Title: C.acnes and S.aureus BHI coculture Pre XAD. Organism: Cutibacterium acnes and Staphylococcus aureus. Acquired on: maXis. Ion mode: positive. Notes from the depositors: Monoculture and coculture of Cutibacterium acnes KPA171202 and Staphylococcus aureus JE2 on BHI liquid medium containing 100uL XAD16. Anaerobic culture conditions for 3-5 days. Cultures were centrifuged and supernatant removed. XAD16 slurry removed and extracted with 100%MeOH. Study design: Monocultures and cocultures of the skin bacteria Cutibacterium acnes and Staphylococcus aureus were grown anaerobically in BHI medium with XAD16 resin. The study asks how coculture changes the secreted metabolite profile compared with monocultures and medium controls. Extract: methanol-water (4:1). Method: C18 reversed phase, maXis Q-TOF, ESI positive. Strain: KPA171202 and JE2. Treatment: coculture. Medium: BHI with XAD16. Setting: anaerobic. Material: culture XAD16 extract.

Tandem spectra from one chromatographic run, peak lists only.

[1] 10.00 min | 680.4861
383.1379 (4), 439.2004 (23), 440.2018 (7), 495.2620 (100), 496.2672 (32), 497.2697 (5), 551.3243 (93), 552.3292 (34), 553.3301 (6), 607.3888 (62), 608.3931 (23), 609.3964 (6), 663.4554 (29), 664.4564 (13), 665.4590 (3)

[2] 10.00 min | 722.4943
439.1974 (18), 440.1968 (4), 495.2594 (91), 496.2637 (30), 497.2664 (5), 551.3210 (96), 552.3253 (33), 553.3278 (6), 607.3827 (71), 608.3863 (32), 609.3918 (6), 663.4448 (38), 664.4501 (13), 665.4532 (4), 685.4252 (100), 686.4270 (6)

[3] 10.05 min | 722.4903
439.2023 (18), 440.2096 (4), 495.1877 (4), 495.2655 (100), 496.2695 (28), 497.2669 (6), 551.2499 (6), 551.3276 (96), 552.3299 (36), 553.3338 (6), 607.3017 (4), 607.3901 (67), 608.3925 (29), 609.3997 (7), 663.3470 (4), 663.4563 (32), 664.4570 (12), 685.3254 (6), 685.4346 (82), 686.4324 (4)

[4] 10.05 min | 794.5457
130.0855 (3), 132.1042 (19), 133.1072 (3), 439.2055 (9), 495.2663 (70), 496.2665 (19), 497.2775 (4), 551.3265 (100), 552.3304 (44), 553.3351 (7), 607.3885 (96), 608.3917 (44), 609.3984 (9), 663.4500 (73), 664.4543 (31), 665.4594 (5)

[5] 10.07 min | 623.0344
248.9798 (4), 269.9370 (4), 287.9502 (4), 289.9460 (9), 290.9264 (6), 291.9423 (6), 292.9206 (4), 309.9516 (4), 311.9454 (6), 329.9574 (4), 331.9564 (20), 333.9496 (4), 351.9580 (10), 352.9485 (4), 353.9556 (7), 373.9659 (6), 393.9701 (29), 395.9708 (4), 413.9760 (23), 415.9719 (13), 416.9649 (4), 455.9889 (24), 456.9877 (4), 457.9789 (6), 475.9941 (24), 476.9945 (4), 477.9231 (4), 477.9898 (46), 478.9824 (5), 493.9996 (4), 539.9245 (9), 540.0077 (100), 541.0056 (11), 558.0186 (34), 559.0193 (4), 623.0355 (93)

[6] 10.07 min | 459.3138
113.0620 (2), 123.0516 (2), 124.0403 (2), 175.1084 (2), 182.1295 (2), 190.1625 (3), 227.0196 (3), 254.0692 (2), 311.1266 (2), 318.1646 (2), 457.3519 (60), 459.3122 (100)

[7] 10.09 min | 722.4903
439.2039 (19), 440.2069 (5), 495.2664 (98), 496.2708 (31), 497.2710 (4), 551.3303 (95), 552.3325 (30), 553.3348 (7), 607.3921 (73), 608.3968 (28), 609.3973 (6), 663.4544 (34), 664.4557 (16), 665.4628 (3), 685.4366 (100), 686.4376 (6)

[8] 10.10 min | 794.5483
132.1026 (21), 133.1048 (3), 439.1999 (8), 440.2060 (3), 495.2660 (78), 496.2691 (22), 497.2697 (3), 551.3300 (98), 552.3326 (33), 553.3323 (9), 607.3907 (100), 608.3930 (44), 609.3955 (7), 663.4536 (75), 664.4542 (30), 665.4678 (7)

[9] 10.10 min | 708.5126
123.1134 (3), 147.1181 (3), 177.1042 (4), 197.1258 (4), 210.0724 (3), 213.1548 (4), 244.1297 (22), 245.1428 (3), 277.1525 (3), 283.1828 (3), 289.1194 (3), 298.0382 (3), 367.1507 (4), 370.2647 (3), 383.1452 (6), 439.2092 (27), 464.3127 (3), 472.1805 (3), 495.2639 (100), 496.2715 (28), 497.2737 (7), 551.3296 (85), 552.3331 (33), 553.3304 (10), 553.3631 (8), 574.2654 (3), 607.3886 (79), 608.3929 (28), 609.4159 (3), 663.4527 (57), 664.4505 (16), 665.4647 (5), 705.4647 (3), 705.5148 (6)

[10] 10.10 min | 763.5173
98.0719 (12), 99.0729 (4), 101.0721 (100), 102.0907 (30), 102.1270 (4), 244.1334 (6), 495.2663 (11), 496.2793 (5), 551.3342 (11), 552.3312 (7), 607.3968 (9), 663.4519 (4), 685.3988 (4), 703.4492 (4), 761.4614 (4)

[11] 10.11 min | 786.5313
105.0708 (7), 123.0977 (4), 124.0875 (100), 125.0846 (28), 439.2053 (4), 495.2739 (10), 496.2806 (4), 551.3264 (17), 552.3329 (5), 553.3383 (4), 607.3986 (11), 608.4117 (7), 663.4484 (7), 664.4641 (5), 665.4766 (3)

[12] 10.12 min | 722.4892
439.2026 (14), 440.2035 (4), 495.2617 (78), 496.2631 (24), 551.3239 (86), 552.3271 (29), 553.3315 (3), 607.3856 (62), 608.3895 (26), 609.3885 (7), 663.4505 (34), 664.4497 (15), 685.4296 (100), 686.4307 (7)

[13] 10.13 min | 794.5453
132.1018 (20), 133.1151 (4), 439.1963 (7), 495.2689 (52), 495.3803 (8), 496.2816 (13), 551.1666 (6), 551.3335 (100), 551.4550 (8), 552.3364 (33), 552.4412 (5), 553.3403 (5), 607.4003 (96), 607.5440 (4), 608.3976 (32), 608.5192 (5), 609.4064 (10), 663.3068 (4), 663.4594 (64), 663.6205 (3), 664.4590 (34), 665.4735 (7)

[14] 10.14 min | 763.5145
98.0731 (4), 101.0725 (100), 102.0916 (34), 103.1245 (3), 104.0763 (4), 173.0935 (3), 173.1226 (4), 223.0579 (3), 242.1208 (4), 247.0953 (3), 355.0579 (3), 465.1786 (4), 495.2659 (12), 496.2614 (4), 551.3478 (14), 552.3381 (6), 607.3922 (8), 608.3922 (7), 663.4685 (7)

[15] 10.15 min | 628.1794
167.0543 (16), 174.9686 (7), 223.0224 (6), 223.0623 (58), 224.0701 (6), 225.0412 (56), 226.0382 (6), 233.1753 (7), 264.0912 (6), 266.1379 (10), 266.9923 (9), 268.9748 (8), 284.9332 (7), 285.0028 (45), 286.0039 (15), 287.0016 (12), 297.0767 (10), 299.0571 (64), 300.0573 (27), 301.0502 (21), 303.0153 (19), 304.0091 (9), 305.0077 (6), 313.1983 (8), 331.1985 (8), 341.0122 (7), 355.0639 (100), 356.0672 (33), 357.0566 (24), 359.0191 (34), 360.0162 (15), 371.0909 (11), 372.0832 (6), 373.0681 (16), 463.3080 (10), 625.0225 (7)

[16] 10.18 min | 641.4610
107.0912 (15), 115.0737 (22), 117.0925 (68), 175.1280 (75), 176.1405 (18), 186.1167 (21), 233.1674 (54), 233.2069 (21), 234.1747 (39), 260.1168 (14), 280.1461 (100), 281.1422 (27), 283.2598 (30), 291.2064 (24), 313.1909 (28), 331.1909 (36), 340.1683 (16), 389.2415 (92), 390.2443 (15), 429.2899 (17), 447.2800 (39), 448.2802 (18), 477.3073 (27), 487.3158 (15), 505.3262 (56), 561.3530 (15), 563.3588 (32), 621.3947 (41), 639.4092 (28)

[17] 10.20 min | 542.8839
97.0644 (11), 115.0736 (38), 132.1023 (13), 157.1216 (100), 175.1298 (25), 183.0700 (17), 215.1631 (54), 233.1723 (16), 255.1612 (15), 256.2618 (11), 258.1332 (11), 273.2039 (15), 295.1821 (14), 313.2015 (12), 353.2282 (18), 370.2574 (13), 371.2370 (39), 389.2443 (18), 415.2105 (11), 429.2764 (28), 432.2311 (11), 469.3178 (19), 482.3769 (16), 487.3199 (17), 524.3473 (11), 540.5228 (18), 541.3802 (19)

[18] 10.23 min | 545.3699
157.1238 (100), 158.1246 (20), 183.0614 (20), 206.1607 (21), 215.1659 (24), 293.1651 (17), 371.2207 (35), 429.2697 (22), 524.3365 (24), 524.8017 (19)

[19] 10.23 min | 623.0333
269.9376 (6), 274.9257 (5), 287.9488 (6), 289.9411 (11), 290.9283 (7), 291.9409 (5), 309.9709 (4), 311.9504 (5), 331.9533 (14), 333.9474 (8), 351.9581 (11), 353.9582 (8), 393.8987 (7), 393.9655 (31), 395.9597 (6), 413.9741 (18), 414.0121 (7), 415.9060 (8), 415.9709 (15), 455.9297 (5), 455.9917 (20), 457.9844 (6), 458.0176 (5), 475.9225 (6), 475.9946 (26), 477.9270 (14), 477.9892 (51), 478.9897 (9), 496.0015 (5), 539.9189 (28), 540.0056 (100), 541.0060 (14), 541.0530 (10), 557.9367 (11), 558.0167 (35), 623.0303 (91)

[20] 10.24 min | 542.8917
99.0866 (13), 115.0783 (17), 157.1233 (100), 175.1413 (13), 177.0912 (23), 177.1175 (18), 183.0628 (15), 215.1545 (17), 240.1164 (11), 273.2003 (12), 293.1807 (12), 295.1948 (12), 353.2234 (27), 370.2705 (14), 371.1975 (12), 371.2339 (36), 429.2791 (26), 447.2853 (20), 469.3091 (15), 482.3789 (15), 527.3378 (20), 540.3011 (13), 540.5423 (12)

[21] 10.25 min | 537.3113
95.0891 (1), 99.0730 (1), 150.1259 (1), 157.1227 (3), 181.0753 (1), 181.1259 (1), 183.0697 (1), 208.1331 (1), 233.1778 (1), 235.1012 (1), 236.1006 (1), 236.1278 (2), 237.1418 (2), 250.1416 (1), 253.0681 (1), 261.0161 (1), 263.0752 (1), 268.1227 (1), 281.2986 (4), 282.2208 (3), 282.2811 (20), 283.2005 (1), 283.2859 (6), 284.2802 (1), 284.2993 (1), 295.1771 (1), 299.2997 (1), 299.3212 (1), 300.3070 (1), 311.2954 (1), 349.2313 (1), 353.1570 (1), 353.2350 (2), 430.2838 (2), 535.3195 (1), 537.3186 (100)

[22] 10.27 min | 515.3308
109.1060 (4), 197.0133 (5), 197.0366 (17), 198.0189 (3), 215.0463 (7), 253.1019 (4), 291.0381 (12), 291.0836 (32), 292.0829 (6), 347.0869 (8), 347.1442 (58), 348.1437 (17), 403.1049 (9), 403.1459 (9), 403.2057 (100), 404.1581 (5), 404.2103 (26), 405.2180 (7), 459.2123 (5), 459.2708 (14), 460.2876 (5)

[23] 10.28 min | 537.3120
129.1031 (1), 146.0852 (1), 149.0249 (1), 157.1257 (2), 162.1317 (1), 174.9761 (1), 181.1256 (2), 199.0986 (1), 202.1693 (1), 206.1161 (1), 210.0190 (1), 217.2064 (1), 226.1521 (1), 236.1310 (5), 254.1405 (1), 281.3051 (4), 282.2113 (1), 282.2835 (22), 283.2809 (4), 284.2435 (1), 284.2862 (1), 299.3103 (3), 300.3123 (1), 311.2956 (1), 319.0885 (1), 331.2178 (1), 353.2324 (1), 371.2438 (1), 463.2504 (1), 488.2782 (1), 488.3489 (1), 535.4362 (1), 537.3157 (100)

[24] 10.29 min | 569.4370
142.0783 (4), 157.1007 (62), 158.1042 (6), 163.1110 (8), 203.1462 (4), 219.1746 (33), 222.1008 (4), 231.1776 (5), 237.1221 (3), 249.1298 (4), 251.1412 (28), 252.1471 (10), 282.2783 (8), 283.2842 (8), 293.1851 (4), 307.2056 (34), 308.2087 (7), 309.2146 (4), 310.3084 (5), 311.3124 (6), 327.3326 (3), 363.2675 (100), 364.2763 (32), 365.2779 (6), 513.3713 (11), 514.3711 (4), 569.4368 (73)

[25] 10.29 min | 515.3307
95.0841 (9), 107.0734 (4), 107.0888 (4), 111.0806 (3), 118.0887 (4), 125.0749 (4), 132.0981 (9), 147.1163 (4), 161.0417 (3), 173.1307 (6), 177.0887 (4), 192.0419 (3), 197.0363 (16), 215.0447 (9), 225.0966 (4), 229.1485 (3), 253.1004 (4), 269.2581 (3), 291.0765 (35), 322.1201 (3), 338.3560 (3), 347.1404 (93), 348.1426 (15), 403.1367 (3), 403.2020 (100), 404.2058 (29), 405.2068 (8), 441.2591 (7), 459.2636 (22), 460.2776 (6)

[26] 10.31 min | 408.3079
96.0784 (6), 108.0424 (14), 114.0925 (8), 136.0697 (10), 137.0842 (7), 144.0663 (5), 150.0890 (13), 151.0966 (7), 164.1040 (23), 171.0121 (6), 178.1212 (17), 192.1387 (6), 206.1459 (11), 211.1150 (5), 221.1713 (9), 222.1765 (5), 224.1256 (11), 226.1059 (6), 248.1094 (6), 248.1632 (16), 250.1785 (100), 251.0922 (8), 251.1756 (15), 266.1750 (30), 267.1780 (13), 295.1384 (6), 331.1334 (6), 348.2349 (6), 360.3207 (6)

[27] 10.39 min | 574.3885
98.0589 (2), 99.0847 (4), 109.1043 (2), 115.0727 (2), 117.0172 (3), 157.1213 (10), 158.1240 (3), 167.0721 (3), 177.1187 (4), 215.1654 (4), 223.0635 (3), 229.1532 (7), 239.0578 (3), 241.0709 (5), 263.1787 (2), 273.1994 (2), 281.9581 (3), 295.1845 (3), 313.2028 (2), 371.2411 (4), 411.2615 (3), 429.2765 (5), 449.3042 (3), 487.3296 (4), 527.3644 (2), 553.3706 (3), 572.0311 (8), 574.3903 (100)

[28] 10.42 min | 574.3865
115.0765 (1), 157.1214 (7), 158.1279 (1), 159.1347 (1), 215.1677 (2), 229.1524 (2), 239.0503 (1), 241.0728 (1), 295.1936 (1), 353.2280 (1), 371.2412 (2), 425.3175 (1), 429.2827 (1), 465.2460 (1), 469.3158 (1), 487.3234 (1), 488.3331 (1), 505.3243 (1), 553.8666 (1), 572.0297 (2), 574.3884 (100)

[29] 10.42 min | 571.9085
115.0768 (15), 157.1223 (100), 158.1272 (21), 175.1328 (20), 206.1412 (10), 215.1640 (40), 229.1563 (8), 233.1750 (14), 241.0720 (7), 283.2599 (7), 295.1865 (7), 312.3208 (10), 331.2490 (8), 353.2286 (16), 371.2395 (16), 411.2723 (10), 429.2796 (18), 430.2818 (12), 447.2910 (9), 469.3147 (10), 487.3256 (14), 488.3256 (8), 505.3306 (8), 545.3633 (8), 553.3625 (8), 568.5672 (8), 569.4211 (13), 569.5745 (13)

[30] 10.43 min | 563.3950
99.0783 (9), 115.0769 (27), 117.0907 (15), 135.1237 (8), 139.1146 (10), 157.1225 (89), 158.1258 (20), 176.0663 (11), 206.1385 (7), 209.1183 (8), 215.1653 (32), 233.1713 (16), 254.1465 (7), 259.1815 (7), 273.2104 (10), 274.2081 (8), 281.2950 (18), 282.2806 (89), 283.2870 (12), 295.1934 (9), 299.3076 (62), 309.3293 (32), 310.3102 (100), 311.3112 (13), 313.1944 (9), 327.3332 (44), 353.2296 (10), 371.2419 (46), 411.2732 (6), 429.2828 (31), 469.3192 (16), 487.3233 (15), 560.3961 (44), 560.5203 (58), 561.3979 (25), 561.5282 (34)
